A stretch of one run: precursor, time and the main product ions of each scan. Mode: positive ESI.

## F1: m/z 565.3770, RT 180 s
70.0688 341
105.0736 400
119.0897 384
131.0875 326
136.1153 364
145.1060 246
169.1078 248
182.1237 999
183.1213 339
198.0942 279
211.1611 272
212.1184 282
235.1500 275
253.1677 268

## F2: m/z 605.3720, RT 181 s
136.0614 47
204.1121 79
290.1788 147
380.2578 95
382.2466 999
383.2490 268
384.2405 49
396.2567 40
414.2069 42
424.2398 221
425.2588 53
587.3455 199
588.3601 53
605.3726 227

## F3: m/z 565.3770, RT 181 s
70.0692 559
94.0765 389
105.0757 366
119.0909 362
131.0894 703
136.1186 639
143.0906 414
155.0904 525
169.1082 469
182.1083 376
182.1232 968
183.1253 589
211.1497 435
253.1635 999

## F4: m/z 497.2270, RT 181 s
121.0707 105
154.0740 146
156.1447 52
182.2008 58
206.1207 80
244.0139 103
264.0095 58
285.2474 62
301.1721 116
333.1045 95
340.7734 80
354.3223 92
371.8261 60
497.2215 999

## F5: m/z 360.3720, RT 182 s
91.0580 999
92.0611 111
268.3094 266
269.3060 64

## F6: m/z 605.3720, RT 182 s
152.1542 44
179.0643 37
204.1068 136
272.1691 80
284.0810 65
290.1835 90
380.2546 63
382.2468 999
383.2531 164
424.2548 133
587.3573 128
588.3667 39
589.2726 59
605.3672 253

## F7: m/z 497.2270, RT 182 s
73.0884 56
113.0759 65
126.0939 60
147.1221 82
202.0981 104
217.1358 97
239.2386 73
267.1845 65
274.1297 82
285.2445 199
288.1098 75
376.0559 66
393.1855 90
497.2287 999

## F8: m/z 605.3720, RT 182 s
164.1145 37
204.1053 45
211.1183 46
290.1815 206
291.1869 45
312.2101 66
332.2002 45
382.2451 999
383.2487 193
424.2582 121
424.2815 47
587.3501 99
588.3581 57
605.3760 257

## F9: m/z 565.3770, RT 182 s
70.0693 392
94.0688 312
105.0745 385
119.0903 365
136.1170 421
155.0883 324
157.1065 424
164.1120 412
182.1231 999
183.1223 667
185.1322 373
225.1659 359
235.1527 478
253.1656 377

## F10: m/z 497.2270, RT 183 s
129.0764 52
135.9878 44
196.0887 43
206.1064 79
223.9557 52
277.1904 43
333.3376 44
347.2033 76
360.2553 46
366.1542 44
393.8177 43
447.1708 43
491.8613 99
497.2253 999

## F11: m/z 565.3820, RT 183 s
70.0680 551
91.0574 580
105.0733 838
119.0896 578
131.0898 479
135.0857 999
136.1142 688
143.0912 564
145.1007 831
174.0979 514
182.1192 967
183.1205 690
253.1660 524
286.1540 479

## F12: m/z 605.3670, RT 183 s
121.0686 97
204.1157 63
248.1165 62
274.1794 116
279.2210 66
290.1824 98
331.1677 79
382.2445 999
383.2484 158
383.2778 146
389.2277 75
447.3037 88
587.3620 176
605.3668 347

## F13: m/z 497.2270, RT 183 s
81.0727 82
107.0890 45
114.0978 151
130.0718 60
182.1113 48
262.0446 120
280.1287 64
285.2477 59
286.2517 59
304.0959 128
320.2130 57
321.0595 108
335.0912 86
497.2235 999

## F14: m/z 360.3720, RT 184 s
91.0586 999
92.0615 119
106.0529 34
268.3060 432
269.3082 47
360.3705 54

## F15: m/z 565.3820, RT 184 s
70.0701 268
91.0583 225
119.0805 300
131.0884 522
135.0859 999
136.1177 447
142.0820 237
161.1298 285
169.1037 319
182.1237 452
183.1222 307
209.1273 275
225.1642 456
253.1657 551

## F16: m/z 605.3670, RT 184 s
136.1212 92
186.1287 65
204.1070 163
280.1459 65
290.1827 252
382.2475 999
383.2458 273
383.2628 151
490.7102 99
513.3185 74
577.3812 62
587.3386 132
588.3744 74
589.3564 64

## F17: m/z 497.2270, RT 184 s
114.0518 27
163.0490 25
178.0898 25
201.1348 25
234.0090 24
238.1233 105
254.1049 22
262.1606 34
352.3151 40
420.1623 24
427.2603 29
450.4266 25
457.1611 24
497.2250 999

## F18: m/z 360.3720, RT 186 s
91.0579 999
92.0608 150
93.0734 62
107.0906 57
110.0768 54
119.0898 36
136.0704 65
146.0701 33
185.1214 41
258.9035 57
268.3083 537
269.3167 46
319.1484 54
360.3681 47

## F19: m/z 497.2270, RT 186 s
117.0545 37
145.1021 123
155.0848 87
159.0312 77
168.1453 34
255.0991 43
263.1752 59
297.1969 72
327.0622 44
342.0884 48
356.1352 33
362.0837 123
466.1517 36
497.2300 999

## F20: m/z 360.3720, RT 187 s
91.0576 999
91.1089 34
92.0631 167
93.0440 39
135.1238 32
136.0680 63
156.1065 51
211.1207 78
268.2935 55
268.3075 240
269.3112 89
269.3375 37
270.0201 34
348.2162 32

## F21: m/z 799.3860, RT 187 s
107.0495 12
117.0612 12
135.0848 26
173.1019 14
182.1291 12
209.1188 33
224.1145 15
251.1321 13
252.2118 14
290.1470 22
500.2513 34
549.2480 12
553.3179 18
799.3871 999

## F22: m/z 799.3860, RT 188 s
135.0874 67
137.1201 16
147.0853 20
151.0962 17
209.1236 82
263.1370 30
269.1208 15
290.1455 40
351.2659 27
407.7639 19
503.1366 19
579.3264 34
675.8824 23
799.3846 999

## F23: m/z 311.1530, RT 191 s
95.0903 90
111.0476 144
121.1062 78
139.1136 167
140.0222 68
167.1109 277
209.1299 71
209.8809 999
210.8817 548
211.8843 201
227.8885 213
228.8924 139
229.8949 95
265.1889 98

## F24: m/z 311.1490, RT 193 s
111.0452 85
139.1138 200
140.0243 102
167.1108 346
168.1143 110
209.1226 108
209.8809 999
210.8822 800
211.8800 394
211.8940 84
227.8909 355
228.8907 175
229.8905 154
265.1888 229

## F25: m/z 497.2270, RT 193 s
84.0855 111
91.0583 155
107.0536 464
135.0855 999
173.1007 807
174.1067 252
209.1225 395
210.1289 108
279.1440 133
285.2522 163
423.1913 458
437.2176 97
437.3199 119
497.2215 183

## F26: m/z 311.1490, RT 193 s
121.1065 75
139.1147 92
167.1130 300
192.8763 81
209.1254 106
209.8809 999
210.8806 866
210.9416 55
211.8803 327
212.8875 51
227.8904 201
228.8914 248
229.8886 66
250.9021 76

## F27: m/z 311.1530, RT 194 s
111.0492 54
125.0325 61
154.0420 34
167.1024 46
168.0532 47
192.8787 69
209.1274 35
209.8796 999
210.8809 564
211.8803 242
212.8791 95
227.8928 134
228.8945 128
229.8914 71

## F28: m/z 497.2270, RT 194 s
83.0893 68
105.0795 65
135.0852 999
145.0691 66
173.1032 653
192.1202 72
209.1264 294
211.1376 63
214.0181 65
219.1019 127
410.8170 62
423.1663 66
423.1830 120
424.1819 84

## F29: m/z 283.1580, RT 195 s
77.0417 265
82.0707 427
91.0556 307
107.0902 245
112.1148 224
122.1008 262
138.1251 192
140.0232 227
140.1389 420
142.1268 999
156.1450 203
180.9248 298
195.0576 195
198.9341 713

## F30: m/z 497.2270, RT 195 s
129.0724 229
135.0863 999
136.0912 240
153.0730 155
173.1006 740
174.0959 144
209.1220 334
278.1068 144
297.0589 105
329.2964 96
376.0719 130
424.1900 247
437.2135 297
497.2283 350

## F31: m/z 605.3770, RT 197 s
258.1038 249
275.1970 122
288.1796 192
288.2086 145
290.1795 139
317.2148 133
380.2657 212
381.2704 115
382.2419 999
424.2591 192
513.3063 276
517.3248 106
537.3435 133
605.3724 457

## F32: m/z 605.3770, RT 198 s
121.0711 67
172.0779 71
204.1085 144
367.2138 75
380.2642 194
381.1182 81
382.2442 999
383.2455 104
409.2298 71
425.2554 125
465.2398 77
513.2864 200
572.6588 110
605.3740 422

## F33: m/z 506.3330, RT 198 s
137.0739 402
248.1057 26
266.1193 36
290.1181 26
291.1121 24
308.1332 247
309.1339 35
364.2470 26
364.2706 37
365.2585 56
392.2527 81
407.8198 39
411.7735 50
506.3312 999

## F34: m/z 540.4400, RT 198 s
81.0736 99
102.0945 235
103.0973 34
123.1227 118
160.1229 58
283.2723 999
284.2713 153
285.2757 47
340.3301 588
341.3280 41
366.3463 65

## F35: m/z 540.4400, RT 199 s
84.0851 72
95.0908 50
102.0959 205
123.1200 140
128.1086 55
171.1235 39
228.9098 38
283.2699 999
284.2755 165
338.8546 40
340.3094 113
340.3301 473
341.3331 103
419.2348 44

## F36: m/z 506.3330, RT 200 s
137.0743 599
170.0416 79
193.1001 45
250.1647 57
266.1177 97
290.1150 95
291.1317 38
308.1287 283
361.2666 61
364.2513 78
392.2524 59
425.8030 37
467.2263 38
506.3338 999

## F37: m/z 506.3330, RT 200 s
137.0731 999
248.1080 60
290.1177 153
308.1286 210
308.1549 65
309.1406 68
346.0127 79
370.7694 166
391.7769 69
393.2540 65
407.7920 63
408.7928 86
470.3167 69
506.3342 984

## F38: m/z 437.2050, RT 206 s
81.0639 118
91.0553 93
95.0871 77
107.0497 67
110.1021 84
156.1476 60
167.1210 86
217.9991 60
227.8436 163
231.1147 62
245.1262 72
268.2728 166
359.1589 62
437.2102 999

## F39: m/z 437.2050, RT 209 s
114.0547 69
118.0630 96
135.0979 101
184.1229 86
189.1111 83
218.0982 115
222.1194 71
227.2563 83
243.1232 86
264.1442 79
293.2337 147
303.1301 638
306.2299 120
437.2010 999

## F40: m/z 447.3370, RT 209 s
91.0589 864
93.0731 999
105.0733 973
107.0884 461
119.0894 711
131.0925 667
133.1037 434
145.1061 726
157.1086 853
159.1256 425
169.1062 899
171.1229 383
183.1196 517
185.1357 480

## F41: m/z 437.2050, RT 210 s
110.0674 43
119.0841 94
132.0951 43
162.0998 42
201.0934 45
209.1632 90
260.1024 52
302.6970 52
303.1389 78
319.1800 354
320.9836 43
337.8126 58
341.2246 43
437.2084 999

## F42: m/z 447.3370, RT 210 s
91.0594 479
93.0742 900
95.0875 409
105.0764 890
107.0908 404
119.0910 455
131.0893 492
135.1201 429
143.0871 892
145.1055 999
171.1212 538
183.1212 671
201.1774 385
347.8303 411

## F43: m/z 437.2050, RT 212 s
158.0662 148
172.0780 58
184.1126 163
224.1265 80
241.2316 57
292.1924 82
301.9964 60
303.1350 90
324.2031 139
355.9554 62
367.0099 57
388.0970 84
422.2655 64
437.2039 999

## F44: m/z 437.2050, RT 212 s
97.0441 64
110.0586 66
122.0621 93
145.0705 62
159.0875 62
173.9790 85
234.0631 292
247.9587 66
303.1320 91
303.1603 62
356.8705 81
391.2093 70
428.0098 64
437.2074 999

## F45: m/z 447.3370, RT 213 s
91.0593 513
93.0733 548
105.0732 999
117.0709 527
119.0898 500
129.0707 410
131.0914 630
143.0865 579
145.1042 992
171.1208 568
173.1375 474
183.1210 706
185.1405 522
223.1510 408

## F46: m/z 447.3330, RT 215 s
91.0555 809
93.0752 999
95.0883 558
107.0890 742
119.0903 456
129.0724 402
133.1073 834
143.0907 582
145.1063 846
157.1044 671
159.1225 511
185.1376 469
347.8262 794
348.8188 446

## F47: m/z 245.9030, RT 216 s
77.0416 65
107.0633 188
116.0532 71
124.0912 999
130.9039 106
130.9154 69
132.9097 161
148.0943 204
149.9103 448
150.9184 117
165.9403 63
166.9644 94
167.9214 519
206.0923 204

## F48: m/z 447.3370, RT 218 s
91.0595 999
93.0735 735
95.0885 566
105.0740 858
107.0906 433
131.0885 710
133.1068 845
145.1044 898
157.1064 433
169.1029 392
183.1265 429
185.1392 515
197.1406 374
347.8270 586

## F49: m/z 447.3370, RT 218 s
91.0584 655
93.0734 665
105.0733 398
107.0908 434
131.0927 438
133.1089 507
143.0898 700
145.1057 999
155.0896 428
159.1246 747
169.1035 476
211.1616 375
223.1563 638
347.8302 606

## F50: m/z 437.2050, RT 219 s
110.0696 32
133.0765 38
147.9930 38
168.1273 29
228.0824 38
247.1693 33
248.1198 30
252.9577 28
271.8539 29
273.1137 43
303.1288 104
345.8274 54
396.2490 41
437.2054 999

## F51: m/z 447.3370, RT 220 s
79.0599 426
91.0568 385
93.0731 354
95.0885 362
105.0733 796
119.0866 607
131.0889 330
133.1058 669
145.1052 999
157.1070 399
159.1195 388
171.1270 561
183.1206 387
185.1352 697

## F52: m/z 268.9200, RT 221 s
65.0413 73
85.1124 75
89.0405 50
91.0596 999
92.0666 50
100.0771 85
108.0865 59
111.1082 107
136.0787 59
141.0573 135
145.1064 64
156.9704 57
166.0801 121
198.9334 53

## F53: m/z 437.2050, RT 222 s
109.0450 58
132.9845 56
174.1437 123
208.9801 159
209.8775 194
213.1449 96
218.0414 66
223.1082 59
223.1330 219
301.1179 159
303.1335 84
304.1331 72
350.8250 94
437.2097 999

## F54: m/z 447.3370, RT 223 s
91.0578 462
93.0745 596
95.0879 342
105.0737 912
119.0916 429
133.1046 314
143.0921 435
145.1052 999
147.1198 312
169.1051 448
171.1240 365
183.1230 930
199.1608 378
347.8257 523

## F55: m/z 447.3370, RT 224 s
79.0562 457
91.0579 922
93.0726 884
95.0877 466
105.0764 728
107.0897 655
131.0897 551
133.1044 651
143.0956 438
145.1065 999
157.1045 655
185.1389 667
195.1208 426
209.1436 618

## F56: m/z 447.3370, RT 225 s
91.0572 484
93.0732 542
95.0889 288
105.0742 999
107.0882 394
119.0915 390
131.0893 397
133.1045 539
145.1065 585
173.1396 328
185.1337 416
197.1360 436
209.1374 272
347.8245 468

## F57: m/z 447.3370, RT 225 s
91.0572 503
93.0746 999
105.0736 947
107.0887 438
119.0893 469
131.0893 668
143.0895 633
145.1071 818
157.1055 526
159.1202 511
185.1402 385
197.1375 545
223.1571 403
239.1817 447

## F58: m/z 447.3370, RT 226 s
91.0584 487
93.0738 437
95.0898 453
105.0722 712
109.1050 383
119.0887 496
131.0891 471
133.1047 667
143.0915 939
145.1070 999
157.1083 468
159.1210 444
209.1413 419
347.8260 845

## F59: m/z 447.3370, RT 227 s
91.0564 542
93.0728 373
105.0752 763
107.0929 424
109.1053 353
119.0920 519
133.1059 480
143.0935 643
145.1072 999
181.1073 372
185.1370 362
209.1449 490
298.1937 376
347.8230 356

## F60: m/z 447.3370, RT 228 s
79.0600 447
81.0729 389
91.0599 410
93.0729 773
105.0741 860
107.0901 642
109.1048 359
119.0912 579
133.1035 379
143.0905 649
145.1048 999
147.1201 554
197.1400 365
347.8275 456

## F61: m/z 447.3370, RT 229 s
91.0589 511
93.0735 693
95.0896 368
105.0740 924
107.0912 832
133.1047 691
143.0894 810
145.1069 999
147.1215 533
159.1216 417
169.1048 515
171.1240 476
185.1392 601
347.8217 421

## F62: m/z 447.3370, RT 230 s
93.0750 524
105.0731 999
107.0904 430
109.1061 640
119.0905 845
131.0913 871
143.0900 705
145.1050 861
146.1156 456
147.1207 469
157.1084 664
159.1189 551
171.1216 463
185.1392 500

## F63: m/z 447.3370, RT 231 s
91.0572 395
93.0725 648
105.0743 999
107.0914 438
131.0912 699
143.0918 356
145.1047 498
147.1220 517
157.1055 389
159.1235 599
171.1225 379
195.1207 398
347.8244 734
365.2506 385

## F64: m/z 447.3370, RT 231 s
91.0592 363
93.0743 564
95.0896 350
105.0751 718
107.0903 608
117.0754 400
119.0888 331
131.0904 410
145.1076 999
147.1233 391
157.1074 523
185.1348 558
347.8326 436
348.8233 606

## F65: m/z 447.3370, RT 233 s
77.0430 416
91.0594 563
93.0753 999
105.0763 587
119.0902 414
133.1066 342
143.0904 369
145.1051 783
157.1085 382
159.1189 546
171.1208 503
183.1214 677
185.1414 374
347.8246 530

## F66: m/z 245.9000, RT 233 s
78.9837 246
89.0391 92
115.0128 76
115.0567 113
120.9626 122
124.0901 257
132.9081 797
148.0994 78
149.9109 999
153.0798 81
167.9267 394
184.9566 211
203.0895 92
244.0952 108

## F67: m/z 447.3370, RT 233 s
91.0589 772
93.0745 999
95.0888 736
105.0744 697
131.0891 930
133.1050 898
143.0906 549
145.1048 632
157.1073 930
169.1070 703
171.1225 694
183.1236 785
185.1387 602
197.1391 724

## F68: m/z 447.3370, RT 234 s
91.0594 475
93.0755 448
95.0891 356
105.0747 821
119.0928 463
131.0898 400
133.1048 681
143.0886 622
145.1073 999
157.1041 729
173.1383 391
185.1389 406
197.1395 789
239.1878 390

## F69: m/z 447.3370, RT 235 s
91.0575 405
93.0738 489
95.0898 344
105.0745 789
107.0903 302
131.0905 381
143.0909 306
145.1024 999
159.1241 270
169.1029 407
183.1228 464
185.1382 351
197.1348 295
347.8298 312

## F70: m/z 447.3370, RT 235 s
81.0745 401
91.0575 372
93.0747 999
95.0903 467
105.0748 900
131.0897 494
133.1049 616
145.1062 681
147.1174 366
159.1230 497
171.1227 548
173.1387 411
197.1404 357
347.8258 404

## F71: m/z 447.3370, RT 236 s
91.0583 661
105.0746 718
107.0905 541
119.0911 670
129.0735 589
131.0879 804
143.0906 630
145.1074 794
147.1226 999
159.1214 683
171.1237 755
184.1261 600
185.1402 541
197.1371 602

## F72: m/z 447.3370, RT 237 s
91.0585 810
95.0908 546
105.0745 579
121.1038 451
131.0896 517
133.1078 450
143.0910 486
145.1040 999
159.1230 553
161.1353 538
181.1123 385
185.1373 506
197.1389 499
199.1602 446

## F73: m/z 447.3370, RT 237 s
91.0573 385
93.0732 602
95.0882 368
105.0745 466
107.0901 427
131.0910 999
143.0910 514
145.1060 845
157.1061 475
171.1193 494
197.1373 587
199.1539 354
223.1509 443
347.8355 494

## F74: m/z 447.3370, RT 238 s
93.0750 774
105.0746 887
117.0736 384
119.0893 548
131.0896 397
143.0881 364
145.1065 999
157.1065 415
159.1223 532
171.1218 432
183.1253 477
185.1413 590
199.1525 452
347.8314 505

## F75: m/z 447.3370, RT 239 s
91.0581 654
93.0743 520
95.0883 318
105.0752 485
107.0882 454
119.0882 435
131.0885 503
133.1039 646
143.0898 613
145.1069 999
157.1074 356
159.1220 329
171.1204 292
197.1366 400

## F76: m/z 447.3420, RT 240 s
91.0588 432
93.0731 611
105.0738 999
107.0901 586
119.0909 782
131.0889 424
133.1048 788
143.0923 603
145.1054 970
157.1071 898
159.1266 485
171.1223 721
183.1234 428
185.1402 569

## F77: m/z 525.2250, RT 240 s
117.0575 335
136.0776 88
167.0613 136
173.1029 250
174.1006 57
254.1279 65
293.1710 70
345.2242 77
407.7917 52
425.8130 84
465.2005 999
465.2630 108
466.2021 314
525.2192 407

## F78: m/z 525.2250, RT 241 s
117.0594 73
135.0859 115
145.0725 123
147.0827 51
173.0993 341
174.1101 52
287.0315 130
293.1636 51
297.1678 54
425.7979 64
465.1992 999
466.2059 348
467.1975 55
495.0414 63

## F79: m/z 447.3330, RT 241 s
91.0581 333
93.0739 376
95.0891 489
105.0751 999
119.0892 480
131.0902 532
133.1072 465
143.0905 346
145.1062 781
157.1081 481
159.1229 307
183.1221 359
211.1608 324
225.1712 370

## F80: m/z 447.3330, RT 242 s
91.0589 428
93.0740 925
95.0911 503
105.0732 999
119.0908 531
129.0737 345
133.1057 463
135.1193 418
145.1062 617
157.1064 370
159.1194 561
185.1378 353
197.1405 473
239.1855 407

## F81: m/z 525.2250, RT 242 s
117.0589 257
136.1118 31
145.1095 39
173.1021 292
235.1168 42
235.1690 48
251.1314 31
279.1434 30
293.1529 35
429.7733 33
465.2006 999
465.2504 44
466.2025 234
525.2178 350

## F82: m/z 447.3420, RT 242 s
105.0733 999
107.0908 748
119.0904 757
131.0899 632
143.0822 904
145.1060 906
147.1208 483
155.0923 403
157.1057 954
173.1375 396
183.1213 700
185.1396 526
211.1521 393
347.8299 920

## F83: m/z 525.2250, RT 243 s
117.0591 852
135.0856 44
136.1108 40
173.1022 500
174.1053 64
182.0938 51
250.1202 43
407.8006 45
425.8039 121
445.8301 58
465.2019 999
466.2054 272
467.1967 68
525.2235 502

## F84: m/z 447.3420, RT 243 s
93.0740 659
95.0901 434
105.0742 999
107.0885 623
131.0926 668
133.1075 446
143.0919 471
145.1059 848
155.0912 495
157.1037 504
159.1214 562
183.1241 587
195.1199 595
347.8236 460

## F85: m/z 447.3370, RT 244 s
77.0431 552
91.0580 908
93.0744 714
95.0877 556
105.0744 900
107.0901 902
131.0891 528
143.0912 645
145.1077 999
157.1074 580
169.1074 663
183.1247 490
197.1375 495
347.8272 508

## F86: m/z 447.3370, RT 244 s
81.0753 333
91.0596 484
93.0739 424
105.0728 986
119.0900 430
121.1076 337
131.0948 297
133.1043 481
143.0896 478
145.1055 999
157.1061 503
159.1248 342
183.1247 335
185.1445 292

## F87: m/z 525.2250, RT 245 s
117.0615 464
135.0862 116
154.1644 120
173.0994 589
189.0530 131
219.1220 124
233.1140 128
282.1755 139
315.8180 207
383.8486 124
421.2538 124
425.8011 894
465.2063 999
466.1915 214

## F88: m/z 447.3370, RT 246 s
91.0565 977
93.0764 623
105.0740 999
107.0882 490
119.0909 649
143.0922 647
145.1089 651
149.1363 540
155.0909 609
171.1209 864
173.1362 464
181.1061 467
197.1352 486
347.8295 762

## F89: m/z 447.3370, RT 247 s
93.0730 605
105.0748 527
107.0902 517
119.0890 633
133.1067 466
143.0907 727
145.1054 999
155.0893 584
159.1205 564
169.1076 463
195.1234 448
209.1391 435
223.1518 448
237.1696 435

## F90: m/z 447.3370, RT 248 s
91.0597 450
93.0749 745
105.0733 999
119.0895 420
131.0923 422
133.1081 490
143.0920 333
145.1062 751
147.1226 484
157.1081 323
169.1071 449
171.1222 525
197.1389 331
209.1379 380

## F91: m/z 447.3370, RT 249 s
91.0566 862
93.0721 531
95.0895 813
105.0754 961
119.0901 561
131.0890 716
133.1070 765
143.0910 734
145.1070 999
155.0909 541
159.1218 553
171.1213 535
185.1394 573
347.8259 536
